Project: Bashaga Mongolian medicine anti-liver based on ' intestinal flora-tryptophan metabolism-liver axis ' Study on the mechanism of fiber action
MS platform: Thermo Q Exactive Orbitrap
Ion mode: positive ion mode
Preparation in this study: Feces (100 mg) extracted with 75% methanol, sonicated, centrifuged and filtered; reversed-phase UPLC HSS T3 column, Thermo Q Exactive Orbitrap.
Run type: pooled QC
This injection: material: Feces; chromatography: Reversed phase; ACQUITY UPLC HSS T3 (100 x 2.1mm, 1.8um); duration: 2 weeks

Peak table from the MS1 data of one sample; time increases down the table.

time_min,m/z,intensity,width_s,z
3.56,351.254,3.5e5,9,-
3.56,359.222,3.3e5,32,-
3.56,465.322,3.1e5,19,-
3.56,627.339,3.0e5,13,-
3.56,415.268,2.9e5,15,-
3.56,281.139,2.8e5,11,-
3.56,155.107,2.7e5,45,-
3.56,161.060,2.5e5,40,-
3.56,201.128,2.5e5,47,-
3.56,425.269,2.2e5,19,-
3.60,243.088,2.1e6,6,-
3.60,284.058,1.8e6,9,-
3.60,391.139,1.6e6,11,-
3.60,413.121,1.4e6,9,-
3.60,137.060,1.3e6,32,-
3.60,329.233,9.7e5,13,-
3.60,417.155,5.7e5,13,-
3.60,273.222,5.1e5,19,-
3.60,125.097,4.5e5,19,-
3.60,345.134,3.7e5,11,-
3.60,171.102,3.6e5,11,-
3.63,321.181,1.7e6,6,-
3.63,275.201,1.5e6,15,1
3.63,347.243,1.4e6,11,-
3.63,421.150,1.3e6,9,-
3.63,355.118,1.2e6,9,-
3.63,337.238,1.2e6,17,-
3.63,476.301,1.0e6,6,-
3.63,321.243,8.9e5,34,-
3.63,265.180,8.4e5,21,-
3.63,319.227,8.4e5,17,-
3.63,413.252,8.0e5,15,-
3.63,445.296,7.9e5,21,-
3.63,249.113,7.6e5,13,-
3.63,247.170,7.3e5,15,-
3.63,323.258,6.7e5,32,-
3.63,333.243,5.5e5,13,-
3.63,283.191,5.2e5,23,-
3.63,376.212,5.2e5,9,-
3.63,323.185,5.1e5,36,-
